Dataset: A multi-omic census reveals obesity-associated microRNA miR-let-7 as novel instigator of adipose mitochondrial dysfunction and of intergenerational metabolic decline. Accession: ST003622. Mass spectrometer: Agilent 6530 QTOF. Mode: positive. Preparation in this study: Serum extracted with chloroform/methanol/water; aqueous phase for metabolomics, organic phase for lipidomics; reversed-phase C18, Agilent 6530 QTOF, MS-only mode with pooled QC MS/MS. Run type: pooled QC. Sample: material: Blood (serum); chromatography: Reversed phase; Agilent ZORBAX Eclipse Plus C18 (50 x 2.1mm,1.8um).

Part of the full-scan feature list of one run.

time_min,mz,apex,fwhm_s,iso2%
3.53,167.013,1.8e3,32,-
3.53,224.126,1.5e3,3,-
3.53,142.054,9.0e2,4,-
3.54,194.118,3.2e3,4,-
3.54,305.086,1.9e3,4,-
3.55,173.077,1.4e3,3,-
3.55,152.024,8.4e2,2,-
3.55,197.998,9.4e2,2,-
3.56,223.989,1.4e3,11,-
3.56,168.066,4.0e3,2,-
3.56,128.069,2.3e3,1,-
3.56,241.028,2.0e3,3,-
3.56,71.049,1.7e3,3,-
3.56,311.072,1.5e3,2,-
3.56,229.078,8.6e2,3,-
3.57,487.738,3.2e3,2,-
3.57,147.083,3.0e3,3,-
3.57,418.691,2.6e3,2,-
3.57,555.276,1.6e3,1,-
3.57,856.374,1.2e3,2,-
3.57,284.127,1.2e3,3,-
3.57,258.145,1.2e3,2,-
3.57,155.006,1.0e3,4,-
3.57,537.267,8.5e2,2,-
3.57,43.055,8.3e2,2,-
3.57,379.053,5.3e3,2,-
3.57,373.034,4.2e3,2,-
3.57,243.097,3.4e3,3,-
3.57,425.685,3.4e3,2,-
3.57,343.086,3.2e3,1,-
3.57,117.056,2.3e3,3,-
3.57,310.129,1.8e3,6,-
3.57,866.333,1.6e3,2,-
3.57,99.044,1.5e3,4,-
3.57,161.541,1.2e3,2,-
3.57,187.020,1.2e3,2,-
3.57,850.369,1.1e3,1,-
3.58,265.080,3.5e3,3,-
3.58,417.702,2.7e3,3,-
3.58,433.170,2.1e3,3,-
3.58,81.034,1.8e3,2,-
3.58,432.138,1.4e3,2,-
3.58,257.097,1.3e3,2,-
3.58,378.138,9.5e2,4,-
3.58,179.034,8.5e2,2,-
3.58,393.137,1.1e3,4,-
3.59,237.086,2.7e3,2,-
3.59,267.099,2.5e3,2,-
3.59,370.160,2.3e3,2,-
3.59,694.141,1.1e3,17,-
3.59,136.051,3.4e3,14,-
3.60,355.076,2.3e3,2,-
3.60,329.142,1.7e3,8,-
3.60,131.929,8.3e2,9,-
3.61,318.152,5.5e3,2,-
3.61,140.068,5.4e3,13,-
3.61,172.096,2.3e3,2,-
3.61,307.093,1.0e3,2,-
3.61,212.090,8.4e2,3,-
3.61,116.071,3.6e3,3,-
3.61,201.995,1.9e3,2,-
3.61,190.107,1.2e3,2,-
3.61,402.978,1.1e3,2,-
3.61,151.098,1.1e3,5,-
3.62,345.987,1.6e3,2,-
3.62,151.035,1.2e3,13,-
3.62,207.985,1.1e3,9,-
3.62,236.940,9.7e2,10,-
3.62,214.049,9.0e2,3,-
3.62,201.003,8.8e2,4,-
3.62,143.960,8.3e2,8,-
3.62,176.093,2.1e3,3,-
3.62,194.005,1.1e3,2,-
3.62,185.039,9.3e2,2,-
3.63,106.086,3.9e3,10,-
3.63,276.180,3.3e3,2,-
3.63,184.988,1.5e3,4,-
3.63,151.093,1.2e3,10,-
3.63,253.119,1.1e3,3,-
3.63,140.964,1.0e3,5,-
3.64,173.079,2.5e3,9,-
3.64,156.042,1.6e3,8,-
3.64,268.117,1.2e3,3,-
3.64,139.963,1.1e3,5,-
3.64,199.990,9.7e2,10,-
3.64,222.101,9.5e2,4,-
3.65,924.014,3.1e3,180,-
3.65,208.127,1.3e3,2,-
3.65,197.999,8.6e2,13,-
3.66,291.097,1.7e3,2,-
3.66,262.166,1.6e3,3,-
3.66,334.183,1.4e3,2,-
3.66,324.057,9.5e2,2,-
3.66,774.410,8.4e2,1,-
3.66,226.128,2.3e3,2,-
3.66,262.163,1.8e3,4,-
3.66,365.193,1.7e3,2,-
3.66,224.128,1.3e3,9,-
3.66,140.962,9.2e2,5,-
3.67,407.106,1.9e3,3,-
3.67,98.984,1.5e3,26,-
3.67,108.961,8.8e2,7,-
3.67,103.039,8.7e2,2,-
3.67,149.988,1.0e3,13,-
3.68,261.095,1.3e3,2,-
3.68,333.105,1.3e3,3,-
3.68,275.081,1.1e3,1,-
3.68,393.138,1.2e3,3,-
3.68,123.062,1.2e3,3,-
3.69,272.111,4.7e3,3,-
3.69,246.143,2.3e3,1,-
3.69,160.098,1.8e3,3,-
3.69,257.101,1.5e3,3,-
3.69,518.769,8.3e2,2,-
3.69,225.073,1.5e3,2,-
3.69,199.141,1.2e3,3,-
3.70,392.188,1.6e3,2,-
3.70,233.097,8.6e2,1,-
3.70,221.092,4.1e3,9,-
3.70,207.088,9.9e2,2,-
3.70,463.193,9.8e2,2,-
3.71,116.070,1.9e3,4,-
3.71,130.967,1.7e3,13,-
3.71,202.142,1.5e3,2,-
3.71,261.142,1.0e3,3,-
3.71,124.087,9.3e2,6,-
3.72,194.116,2.4e3,3,-
3.72,230.138,1.6e3,1,-
3.72,419.313,1.1e3,12,-
3.72,199.146,1.1e3,2,-
3.72,436.196,1.9e3,2,-
3.72,199.987,8.7e2,3,-
3.72,138.966,8.5e2,11,-
3.73,61.008,3.6e3,26,-
3.73,318.161,1.8e3,2,-
3.73,359.192,1.7e3,3,-
3.73,110.010,1.6e3,23,-
3.73,260.162,1.4e3,2,-
3.73,208.132,1.2e3,4,-
3.73,122.144,8.4e2,8,-
3.73,100.156,3.3e3,11,-
3.73,90.009,1.4e3,13,-
3.73,109.076,1.2e3,8,-
3.73,139.966,1.0e3,11,-
3.74,280.140,4.8e3,1,-
3.74,159.002,1.8e3,3,-
3.74,318.095,1.5e3,1,-
3.74,130.045,1.6e3,4,-
3.74,188.091,1.4e3,2,-
3.74,167.091,1.1e3,4,-
3.75,216.087,4.1e3,2,-
3.75,178.054,3.6e3,2,-
3.75,122.964,2.2e3,103,-
3.75,263.077,1.9e3,9,-
3.75,125.026,1.7e3,2,-
3.75,294.177,9.2e2,2,-
3.76,133.086,5.4e3,2,-
3.76,89.060,4.2e3,2,-
3.76,117.040,2.8e3,2,-
3.76,177.112,2.4e3,2,-
3.76,249.047,9.9e2,2,-
3.76,181.986,9.2e2,8,-
3.76,45.035,9.2e2,3,-
3.77,218.223,2.2e3,3,-
3.77,151.095,1.8e3,3,-
3.77,142.052,9.0e2,5,-
3.77,716.123,8.5e2,24,-
3.77,203.138,2.4e3,2,-
3.77,240.180,2.0e3,2,-
3.77,274.165,1.6e3,3,-
3.78,447.180,2.7e3,1,-
3.78,207.986,9.9e2,5,-
3.78,129.536,9.9e2,2,-
3.78,163.096,5.3e3,2,-
3.78,484.755,3.2e3,2,-
3.78,713.218,3.0e3,1,-
3.78,263.021,2.2e3,1,-
3.78,263.074,1.6e3,2,-
3.78,195.994,1.5e3,16,-
3.78,124.030,1.5e3,2,-
3.78,144.034,8.3e2,3,-
3.79,103.040,2.1e3,2,-
3.79,201.045,1.4e3,2,-
3.79,132.013,1.1e3,2,-
3.79,401.094,5.4e3,2,-
3.79,417.059,3.5e3,2,-
3.79,387.113,2.3e3,2,-
3.79,269.041,2.0e3,2,-
3.79,154.967,1.5e3,2,-
3.79,176.127,1.3e3,1,-
3.79,394.164,9.1e2,3,-
3.79,190.139,9.0e2,2,-
3.80,601.300,3.6e3,2,-
3.80,416.059,9.5e2,2,-
3.80,423.083,1.4e3,2,-
3.80,366.154,8.7e2,3,-
3.81,365.159,4.9e3,2,-
3.81,546.732,1.7e3,2,-
3.81,522.273,1.2e3,2,-
3.81,245.061,1.2e3,2,-
